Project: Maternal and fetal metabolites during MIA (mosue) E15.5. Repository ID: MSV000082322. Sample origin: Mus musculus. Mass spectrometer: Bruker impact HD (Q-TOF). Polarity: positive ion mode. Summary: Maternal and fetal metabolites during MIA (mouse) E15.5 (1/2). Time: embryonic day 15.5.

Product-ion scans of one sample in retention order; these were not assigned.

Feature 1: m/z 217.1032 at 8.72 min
peaks <- data.frame(mz = c(92.899, 132.958, 133.927, 135.926, 146.115, 153.936, 155.952, 156.888, 164.098, 174.958, 192.967, 195.126, 198.908, 217.103),
  intensity = c(11, 9, 18, 12, 10, 13, 7, 8, 9, 12, 8, 10, 7, 100))

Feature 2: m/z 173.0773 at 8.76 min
peaks <- data.frame(mz = c(125.970, 130.056, 131.929, 132.925, 132.958, 140.891, 149.962, 151.939, 155.968, 156.086, 159.956, 165.965, 173.076),
  intensity = c(9, 8, 24, 8, 14, 7, 16, 11, 11, 14, 10, 12, 100))

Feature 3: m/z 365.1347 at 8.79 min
peaks <- data.frame(mz = c(133.069, 135.116, 169.196, 178.072, 229.113, 236.843, 242.937, 263.221, 275.919, 289.863, 291.035, 329.887, 348.872, 365.134),
  intensity = c(10, 8, 6, 9, 6, 6, 7, 6, 6, 10, 7, 14, 6, 100))

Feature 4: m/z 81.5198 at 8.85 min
peaks <- data.frame(mz = c(74.998, 75.078, 76.510, 79.018),
  intensity = c(14, 7, 14, 100))

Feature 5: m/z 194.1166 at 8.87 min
peaks <- data.frame(mz = c(111.093, 133.087, 135.043, 139.120, 145.982, 153.966, 167.072, 167.981, 169.992, 187.963, 194.115),
  intensity = c(5, 5, 49, 8, 6, 4, 10, 8, 11, 15, 100))

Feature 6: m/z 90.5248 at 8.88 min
peaks <- data.frame(mz = c(75.008, 78.999, 82.997, 83.995, 87.004, 88.002, 89.004),
  intensity = c(8, 36, 9, 11, 100, 54, 7))

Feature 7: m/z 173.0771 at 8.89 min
peaks <- data.frame(mz = c(129.067, 130.059, 132.952, 133.931, 148.977, 149.938, 150.967, 151.935, 154.962, 156.093, 160.944, 167.970, 171.077, 173.078),
  intensity = c(9, 11, 7, 24, 10, 18, 25, 11, 11, 12, 10, 9, 9, 100))

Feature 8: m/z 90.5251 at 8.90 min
peaks <- data.frame(mz = c(77.998, 78.997, 79.016, 82.996, 83.996, 87.003, 88.004, 88.022, 89.003),
  intensity = c(19, 27, 38, 7, 13, 100, 51, 24, 12))

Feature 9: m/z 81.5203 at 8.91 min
peaks <- data.frame(mz = c(76.513, 76.553, 79.017, 79.684),
  intensity = c(41, 6, 100, 8))

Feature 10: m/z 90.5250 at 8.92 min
peaks <- data.frame(mz = c(77.997, 78.999, 79.015, 79.995, 82.994, 87.004, 88.003, 89.001),
  intensity = c(21, 13, 10, 4, 4, 100, 53, 9))

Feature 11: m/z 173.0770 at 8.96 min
peaks <- data.frame(mz = c(131.927, 131.980, 132.960, 134.910, 142.937, 149.006, 149.938, 155.105, 173.077),
  intensity = c(21, 7, 10, 4, 6, 6, 40, 6, 100))

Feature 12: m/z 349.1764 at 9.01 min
peaks <- data.frame(mz = c(123.011, 127.064, 136.925, 201.068, 223.135, 231.032, 251.081, 279.110, 280.908, 306.907, 319.366, 324.027, 343.290, 349.177),
  intensity = c(9, 9, 7, 9, 11, 8, 10, 9, 12, 7, 15, 9, 7, 100))

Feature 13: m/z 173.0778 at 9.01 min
peaks <- data.frame(mz = c(88.016, 125.958, 130.069, 131.930, 142.952, 149.938, 150.014, 153.951, 154.123, 173.076),
  intensity = c(9, 14, 20, 27, 8, 67, 9, 13, 5, 100))

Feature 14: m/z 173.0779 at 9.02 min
peaks <- data.frame(mz = c(130.930, 131.929, 132.003, 132.958, 133.927, 149.960, 150.000, 151.943, 153.954, 156.934, 173.076),
  intensity = c(4, 34, 4, 12, 5, 7, 5, 6, 7, 6, 100))

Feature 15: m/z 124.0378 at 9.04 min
peaks <- data.frame(mz = c(78.030, 83.037, 83.062, 98.938, 106.026, 113.963, 115.944, 115.961, 116.971, 124.038),
  intensity = c(2, 2, 2, 1, 2, 5, 2, 3, 3, 100))

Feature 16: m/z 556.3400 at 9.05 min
peaks <- data.frame(mz = c(115.114, 124.122, 137.128, 173.024, 184.070, 385.331, 415.286, 415.322, 473.713, 502.827, 510.804, 538.347, 539.330, 556.342),
  intensity = c(14, 10, 8, 8, 10, 11, 10, 30, 7, 12, 7, 8, 11, 100))

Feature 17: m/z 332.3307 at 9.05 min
peaks <- data.frame(mz = c(90.035, 135.000, 184.073, 226.255, 227.197, 240.097, 240.264, 241.274, 242.014, 242.206, 287.770, 302.158, 330.249, 332.330),
  intensity = c(9, 8, 14, 12, 8, 14, 26, 9, 8, 7, 8, 8, 27, 100))

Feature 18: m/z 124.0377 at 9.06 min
peaks <- data.frame(mz = c(79.018, 92.949, 99.947, 101.944, 113.963, 115.960, 121.095, 124.038),
  intensity = c(2, 2, 3, 2, 13, 6, 1, 100))

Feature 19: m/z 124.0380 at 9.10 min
peaks <- data.frame(mz = c(80.049, 88.021, 99.946, 100.034, 100.939, 107.029, 113.963, 115.963, 116.968, 124.038),
  intensity = c(1, 2, 2, 2, 1, 1, 2, 1, 1, 100))

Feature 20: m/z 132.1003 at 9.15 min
peaks <- data.frame(mz = c(86.095, 87.099, 88.006, 93.004, 97.006, 100.013, 111.020, 113.962, 120.024, 129.965, 132.101),
  intensity = c(100, 4, 21, 9, 12, 10, 31, 8, 9, 6, 90))

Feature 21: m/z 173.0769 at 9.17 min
peaks <- data.frame(mz = c(89.060, 90.976, 131.917, 133.915, 133.931, 138.966, 139.012, 148.933, 149.943, 154.970, 155.984, 173.077),
  intensity = c(7, 9, 7, 6, 13, 6, 7, 6, 7, 17, 7, 100))

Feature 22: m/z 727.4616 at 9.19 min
peaks <- data.frame(mz = c(86.095, 87.097, 184.071, 185.074, 279.847, 471.207, 542.501, 641.353, 666.490, 667.485, 723.520, 725.429, 725.562, 727.460),
  intensity = c(4, 4, 36, 9, 4, 4, 7, 9, 7, 8, 5, 10, 12, 100))

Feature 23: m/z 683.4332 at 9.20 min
peaks <- data.frame(mz = c(104.106, 326.333, 357.985, 374.694, 423.854, 487.288, 540.165, 546.351, 597.947, 598.339, 630.184, 680.251, 680.391, 683.435),
  intensity = c(10, 4, 4, 3, 4, 5, 4, 6, 4, 3, 3, 5, 4, 100))

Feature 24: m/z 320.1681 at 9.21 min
peaks <- data.frame(mz = c(162.946, 199.934, 240.094, 245.898, 267.272, 282.169, 284.057, 291.162, 296.157, 299.673, 300.179, 309.166, 310.153, 314.007),
  intensity = c(66, 42, 56, 71, 35, 37, 41, 71, 40, 100, 44, 70, 41, 40))

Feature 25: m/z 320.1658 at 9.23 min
peaks <- data.frame(mz = c(116.956, 162.944, 198.965, 228.909, 229.891, 240.107, 269.005, 282.153, 291.168, 292.678, 299.676, 300.175, 302.184, 309.159),
  intensity = c(53, 74, 51, 57, 57, 59, 49, 51, 87, 53, 100, 46, 57, 99))

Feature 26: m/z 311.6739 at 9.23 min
peaks <- data.frame(mz = c(81.069, 85.098, 104.105, 184.073, 240.095, 254.954, 256.017, 258.018, 267.269, 269.004, 286.022, 290.148, 291.168, 300.019),
  intensity = c(43, 39, 41, 71, 60, 48, 71, 47, 56, 43, 58, 50, 100, 42))

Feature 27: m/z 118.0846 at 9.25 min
peaks <- data.frame(mz = c(76.934, 104.928, 118.083),
  intensity = c(13, 9, 100))

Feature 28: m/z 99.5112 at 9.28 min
peaks <- data.frame(mz = c(77.998, 78.998, 79.984, 83.994, 87.004, 88.004, 96.009, 97.010, 97.097, 98.004),
  intensity = c(24, 65, 22, 18, 100, 42, 18, 59, 19, 43))

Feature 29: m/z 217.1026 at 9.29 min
peaks <- data.frame(mz = c(133.931, 134.884, 135.924, 144.043, 155.965, 156.891, 174.955, 175.954, 176.119, 176.943, 176.956, 192.987, 212.878, 217.101),
  intensity = c(9, 6, 7, 9, 8, 6, 21, 7, 5, 5, 6, 11, 5, 100))

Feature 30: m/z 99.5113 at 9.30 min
peaks <- data.frame(mz = c(77.995, 79.016, 87.006, 88.004, 89.999, 96.976, 97.011, 97.997),
  intensity = c(20, 26, 39, 100, 32, 35, 69, 48))
